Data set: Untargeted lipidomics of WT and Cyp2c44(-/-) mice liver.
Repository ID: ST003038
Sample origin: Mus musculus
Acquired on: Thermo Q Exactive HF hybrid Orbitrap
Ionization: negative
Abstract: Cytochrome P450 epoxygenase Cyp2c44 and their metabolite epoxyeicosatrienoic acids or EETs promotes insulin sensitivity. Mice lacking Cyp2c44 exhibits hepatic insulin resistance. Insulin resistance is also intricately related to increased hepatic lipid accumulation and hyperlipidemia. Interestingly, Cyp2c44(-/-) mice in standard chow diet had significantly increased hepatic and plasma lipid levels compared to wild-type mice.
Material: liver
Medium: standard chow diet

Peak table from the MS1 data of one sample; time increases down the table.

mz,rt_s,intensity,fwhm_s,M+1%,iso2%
959.8979,579,9.0e4,5,-,-
368.9984,579,8.7e4,7,-,-
901.8984,580,6.1e5,7,61,18
1502.0112,580,5.4e5,5,86,-
915.9141,580,5.1e5,5,62,18
971.9405,580,3.4e5,6,68,-
577.5929,580,2.8e5,7,41,-
927.9130,580,1.4e5,6,66,-
958.9258,580,1.2e5,13,-,-
999.9706,580,9.0e4,13,57,-
944.9080,580,8.0e4,6,-,-
575.5778,580,7.8e4,6,43,-
873.8664,581,9.2e5,5,66,21
1463.9979,581,5.8e5,7,92,42
1437.9833,581,4.3e5,5,82,39
1411.9676,581,3.1e5,6,-,-
691.6979,581,2.9e5,9,52,-
1302.9638,581,2.8e5,9,87,42
680.6567,581,2.7e5,5,-,-
677.6819,581,2.5e5,10,55,15
829.8398,581,2.1e5,9,79,21
591.6089,581,1.6e5,10,50,-
791.5443,581,1.2e5,23,-,-
1413.9716,581,1.1e5,4,-,-
834.5301,581,9.2e4,10,-,-
742.5401,581,8.5e4,11,-,-
887.8837,583,1.6e5,10,71,-
763.5129,583,1.5e5,22,-,-
1188.8602,583,1.3e5,4,107,-
971.7379,583,9.4e4,4,-,-
1200.8638,583,8.7e4,5,-,-
722.6680,584,8.0e5,5,49,14
725.9971,584,4.0e5,7,-,-
889.8588,584,2.8e5,7,71,-
738.5033,584,2.5e5,11,66,-
841.8400,584,1.5e5,5,57,-
1201.8675,584,1.2e5,5,-,-
705.7135,584,1.0e5,9,48,-
1399.9671,585,5.0e5,5,84,-
1504.0250,585,3.9e5,9,90,44
857.8714,585,2.7e5,5,65,-
943.9457,585,2.3e5,6,64,23
941.9302,585,1.5e5,13,74,-
973.9565,585,9.4e4,9,68,-
959.9384,585,8.1e4,10,88,-
619.6400,586,2.2e5,9,46,-
957.9630,586,1.9e5,4,65,-
1467.0182,586,1.6e5,6,51,-
955.9452,586,1.6e5,5,67,-
1441.0020,586,1.2e5,6,47,-
1013.9907,586,8.9e4,11,-,-
915.9145,588,3.3e5,5,64,-
633.6558,588,1.9e5,10,43,-
1330.9951,588,1.4e5,5,82,-
871.8879,588,7.9e4,8,-,-
739.5098,589,1.5e5,12,79,-
719.7294,589,1.1e5,11,-,-
1429.0011,590,7.0e5,7,48,-
713.4953,590,2.8e5,5,83,-
726.5006,590,1.9e5,14,84,-
947.7361,590,1.7e5,5,71,-
733.7451,590,1.1e5,9,55,-
973.7516,590,1.0e5,5,-,-
1177.8697,590,8.0e4,8,131,-
1164.8636,590,7.5e4,4,-,-
1401.9817,592,4.4e5,6,90,-
885.9022,592,4.2e5,5,65,-
700.4872,592,1.2e5,5,84,-
1306.9948,592,8.8e4,7,87,-
899.9198,593,9.2e4,5,65,-
985.9929,593,8.4e4,7,73,-
957.9611,595,1.7e5,5,68,22
1002.8506,595,1.5e5,4,76,-
923.7364,595,1.1e5,4,61,-
647.6714,595,7.6e4,6,49,-
1403.9969,596,4.8e5,4,82,40
701.4951,596,2.1e5,4,86,-
1431.0166,596,1.7e5,5,46,16
976.8349,596,1.5e5,4,67,-
715.0048,596,9.5e4,4,46,-
925.7508,597,9.0e4,8,71,-
899.7362,597,9.6e4,4,60,22
727.5108,597,8.9e4,5,80,-
949.7512,598,1.2e5,8,65,-
927.9492,599,1.8e5,7,71,-
1095.9065,599,1.7e5,5,68,-
1069.8909,600,3.0e5,4,69,25
661.6871,600,2.2e5,5,49,12
990.8510,600,9.4e4,4,77,-
405.3017,600,4.2e5,19,28,-
675.7026,600,1.8e5,5,50,12
1000.0085,600,1.1e5,6,69,24
775.7922,600,1.0e5,8,54,18
954.8504,600,9.2e4,4,69,-
761.7765,600,9.0e4,6,54,-
951.7661,600,8.9e4,5,59,-
928.8358,601,1.3e5,4,61,-
902.8200,601,9.3e4,3,56,-
1004.8662,602,1.7e5,4,71,30
1083.9069,602,9.5e4,4,-,-
927.7671,603,1.2e5,4,64,-
901.7517,605,2.0e5,4,60,-
1123.9377,605,1.4e5,7,72,-
1097.9223,607,5.1e5,4,70,27
930.8513,607,6.6e5,4,66,25
703.7343,607,2.7e5,5,54,14
969.9964,607,1.1e5,9,72,-
904.8358,608,5.9e5,3,63,24
956.8664,608,2.3e5,4,66,-
717.7501,608,2.3e5,6,51,15
1111.9381,608,1.8e5,4,73,25
1012.0438,609,1.6e5,4,67,24
731.7657,609,8.9e4,11,63,-
929.7831,610,8.9e4,3,60,-
903.7674,611,1.1e5,4,-,-
918.8512,612,1.5e5,6,62,26
1125.9542,613,2.0e5,5,76,32
958.8822,613,3.2e5,6,68,-
745.7817,613,2.4e5,11,58,18
1486.1671,613,1.5e5,4,117,62
932.8669,614,9.7e5,4,66,23
759.7972,616,1.7e5,12,58,19
946.8823,618,1.4e5,6,68,23
231.9320,619,4.1e5,121,-,-
1554.2306,619,1.9e5,5,118,64
773.8130,619,9.5e4,10,56,-
960.8979,620,3.4e5,6,66,26
787.8288,620,2.6e5,10,59,19
801.8446,620,1.9e5,10,59,17
833.8348,620,8.4e4,9,58,-
829.8761,627,2.0e5,11,67,20
815.8602,627,7.6e4,13,60,-
875.8819,629,8.3e4,11,65,-
843.8916,630,1.5e5,13,66,22
214.9695,633,3.2e5,44,-,-
202.9517,633,9.5e4,43,-,-
871.9228,635,1.9e5,11,61,20
917.9291,635,7.7e4,10,81,25
885.9389,636,1.4e5,13,59,24
927.9860,639,8.8e4,14,69,26
913.9698,640,1.4e5,11,69,24
956.0164,648,9.8e4,13,69,-
998.0631,654,7.7e4,14,85,31
802.5621,660,1.0e6,72,49,-
850.5621,660,6.2e5,87,53,27
791.5442,660,3.7e5,76,-,-
738.5095,660,2.2e5,72,-,-
828.5753,660,1.8e5,71,-,-
857.6766,660,9.4e4,81,-,-
856.6042,660,9.3e4,69,-,-
715.5127,660,8.0e4,77,70,-
885.5516,662,6.7e5,93,53,-
763.5129,662,5.5e5,73,-,-
830.5934,662,4.2e5,73,-,-
854.5933,662,3.4e5,71,-,-
788.5241,662,2.9e5,73,-,-
878.5934,662,2.7e5,71,-,-
834.5305,662,1.9e5,82,-,-
740.5240,662,1.0e5,73,46,-
1447.9680,662,9.6e4,79,85,86
778.5621,666,9.6e4,71,-,-
714.5093,667,1.9e5,73,-,-
859.6922,667,1.3e5,77,51,-
804.5764,668,5.1e5,75,45,14
826.5622,668,4.5e5,89,53,-
764.5219,668,3.3e5,71,39,-
887.5600,668,1.4e5,89,-,-
792.5461,668,1.1e5,74,-,-
829.5802,668,7.7e4,67,-,-
762.5095,669,1.2e6,75,-,-
766.5406,669,7.4e5,76,47,16
790.5406,669,7.2e5,76,-,-
831.5966,669,2.2e5,65,44,16
742.5408,669,2.0e5,79,-,-
855.5966,669,1.8e5,70,-,-
831.6615,669,1.7e5,80,51,17
789.5277,669,1.5e5,68,-,-
879.5967,669,1.4e5,70,-,-
810.5309,669,1.3e5,77,-,-
739.5126,669,1.1e5,70,-,-
835.5340,669,1.0e5,78,-,-
743.5442,675,8.7e4,77,42,-
201.8025,684,1.7e5,75,-,-
313.1668,684,9.0e4,137,-,-
201.9763,701,1.1e5,107,-,-
299.1873,711,9.6e4,125,-,-
283.1921,716,2.2e5,130,20,-
212.9797,717,8.0e5,291,-,-
428.1886,717,8.9e4,45,-,-
261.0983,717,7.8e4,159,-,-
327.1460,718,7.5e4,145,-,-
245.1034,722,2.2e5,134,15,-
259.0827,722,9.0e4,139,-,-
248.9747,725,2.0e5,13,-,-
270.9569,725,8.4e4,15,-,-
306.9202,730,2.4e5,10,-,-
374.9075,730,1.8e5,9,-,-
442.8949,730,1.7e5,9,-,-
238.9322,730,1.7e5,10,-,-
510.8822,730,1.4e5,9,-,-
578.8694,730,1.2e5,6,-,-
458.8686,730,9.7e4,9,-,-
390.8817,730,8.9e4,8,-,-
308.9173,730,8.4e4,9,-,-
588.8982,731,5.8e5,7,11,-
656.8857,731,3.5e5,7,-,-
808.8355,731,2.1e5,6,-,-
792.8614,731,1.5e5,7,-,-
526.8559,731,1.0e5,8,-,-
594.8433,731,1.0e5,8,-,-
860.8494,731,9.9e4,5,-,-
730.8189,731,9.5e4,5,-,-
646.8568,731,9.1e4,8,-,-
714.8445,731,8.7e4,6,-,-
662.8310,731,8.4e4,9,-,-
892.7975,731,8.4e4,5,-,-
452.9237,732,1.1e6,7,9,-
520.9109,732,8.1e5,7,9,-
332.9229,732,7.1e5,7,-,-
400.9101,732,6.5e5,7,-,-
468.8973,732,6.5e5,7,-,-
536.8850,732,5.6e5,7,-,-
604.8722,732,4.6e5,7,-,-
264.9348,732,4.0e5,7,-,-
672.8598,732,3.5e5,7,-,-
740.8478,732,2.7e5,7,-,-
724.8736,732,2.3e5,7,-,-
484.8715,732,1.9e5,7,-,-
552.8591,732,1.8e5,7,-,-
688.8337,732,1.6e5,7,-,-
620.8459,732,1.6e5,7,-,-
416.8843,732,1.4e5,7,90,-
756.8217,732,1.3e5,7,-,-
876.8229,732,1.3e5,7,-,-
348.8967,732,1.1e5,7,-,-
824.8097,732,1.1e5,6,-,-
944.8107,732,9.3e4,5,-,-
259.1190,734,2.6e5,135,16,-
445.2453,734,1.2e5,17,-,-
459.2246,734,1.2e5,27,25,-
519.2818,734,9.5e4,14,-,-
213.0385,734,9.5e4,18,-,-
419.2298,734,9.0e4,20,-,-
415.2348,734,8.5e4,19,-,-
429.2137,734,8.1e4,27,-,-
419.1936,735,2.1e5,19,25,-
287.1144,735,1.9e5,94,-,-
329.1617,735,1.9e5,92,21,-
387.2036,735,1.8e5,22,21,-
389.1830,735,1.7e5,32,23,-
359.1723,735,1.6e5,95,18,-
433.2090,735,1.6e5,15,22,-
477.2352,735,1.5e5,18,26,-
317.1614,735,1.5e5,85,-,-
417.1779,735,1.4e5,27,-,-
431.1931,735,1.4e5,29,-,-
373.1878,735,1.3e5,68,-,-
447.2247,735,1.3e5,18,-,-
375.2035,735,1.3e5,20,-,-
431.2294,735,1.3e5,19,-,-
391.1626,735,1.3e5,27,-,-
299.1146,735,1.3e5,166,-,-
391.1988,735,1.3e5,19,-,-
373.1515,735,1.3e5,92,-,-
401.1827,735,1.2e5,34,-,-
505.2665,735,1.2e5,15,-,-
343.1408,735,1.2e5,103,-,-
357.1567,735,1.2e5,99,-,-
387.1672,735,1.2e5,48,-,-
377.2738,735,1.1e5,8,-,-
489.2714,735,1.1e5,17,-,-
405.1781,735,1.1e5,19,-,-
445.2089,735,1.1e5,24,-,-
533.2613,735,1.0e5,20,-,-
489.2351,735,9.8e4,24,-,-
463.2200,735,9.8e4,17,-,-
449.2044,735,9.7e4,19,-,-
247.0827,735,9.5e4,113,-,-
433.2453,735,9.4e4,17,-,-
435.2248,735,9.3e4,17,-,-
521.2616,735,9.2e4,15,-,-
329.1254,735,9.1e4,105,-,-
519.2460,735,9.1e4,18,-,-
377.1830,735,9.1e4,24,-,-
503.2509,735,9.0e4,17,-,-
493.2303,735,8.3e4,15,-,-
491.2511,735,8.0e4,17,-,-
517.2661,735,7.9e4,21,-,-
289.0938,735,7.8e4,106,-,-
477.2712,735,7.7e4,17,-,-
357.1929,735,7.7e4,100,-,-
834.5307,736,3.7e5,13,53,20
885.5516,736,3.5e5,13,49,-
810.5307,736,3.0e5,13,52,26
375.1672,736,2.1e5,39,21,-
331.1409,736,2.1e5,106,-,-
361.1517,736,1.8e5,30,17,-
242.9438,736,1.1e5,138,-,-
333.1566,736,1.1e5,92,-,-
415.1986,736,9.7e4,43,-,-
315.1098,736,9.0e4,127,-,-
788.5479,736,8.3e4,5,-,-
535.2772,736,8.3e4,15,-,-
310.9323,736,7.6e4,24,-,-
317.1251,737,3.2e5,134,-,-
231.0878,737,2.8e5,73,-,-
273.0985,737,2.4e5,142,14,-
345.1565,737,2.3e5,96,17,-
403.1983,737,2.1e5,25,19,-
303.1096,737,1.7e5,107,-,-
301.1303,737,1.5e5,130,-,-
315.1461,737,1.5e5,125,-,-
461.2405,737,1.5e5,19,-,-
333.1204,737,1.4e5,23,-,-
475.2193,737,1.4e5,20,-,-
447.1880,737,1.3e5,27,-,-
283.1195,737,1.3e5,95,-,-
347.1359,737,1.3e5,28,-,-
435.1885,737,1.2e5,20,-,-
275.1141,737,1.2e5,140,-,-
347.1722,737,1.2e5,68,-,-
275.1505,737,1.1e5,31,-,-
313.1307,737,1.0e5,122,-,-
491.2143,737,9.8e4,24,-,-
331.1773,737,9.5e4,103,-,-
359.1360,737,8.9e4,103,-,-
371.1722,737,8.8e4,103,-,-
405.2144,737,8.6e4,19,-,-
343.1771,737,8.5e4,122,-,-
449.2406,737,8.5e4,18,-,-
389.2195,737,7.8e4,21,-,-
433.1726,737,7.8e4,24,-,-
473.2030,737,7.7e4,26,-,-
285.0988,737,7.7e4,147,-,-
363.1677,737,7.7e4,33,-,-
403.1620,739,1.2e5,27,-,-
255.0880,739,1.1e5,155,-,-
389.1455,739,9.6e4,62,-,-
461.2041,739,9.4e4,23,-,-
545.2230,739,9.3e4,147,-,-
505.2306,739,8.7e4,19,-,-
489.1972,739,8.2e4,69,-,-
547.2394,739,8.0e4,57,-,-
531.2450,739,7.6e4,23,-,-
226.9666,745,7.7e4,20,-,-
291.0341,753,1.9e5,130,9,-
415.1233,755,8.3e4,134,-,-
443.1545,755,1.4e5,137,-,-
501.1964,755,1.3e5,138,-,-
401.1074,755,1.2e5,133,-,-
459.1496,755,1.1e5,136,20,-
213.0176,755,7.9e4,129,-,-
517.1919,756,7.7e4,138,-,-
429.1387,759,1.2e5,134,-,-
385.1128,759,9.8e4,132,-,-
471.1492,759,7.6e4,136,-,-
850.5620,772,2.3e5,45,-,-
487.1808,773,1.1e5,138,-,-
212.9113,800,1.2e5,45,-,-
200.1197,818,1.2e5,109,-,-
225.0133,856,2.3e5,116,-,-
371.0969,868,9.1e4,130,-,-
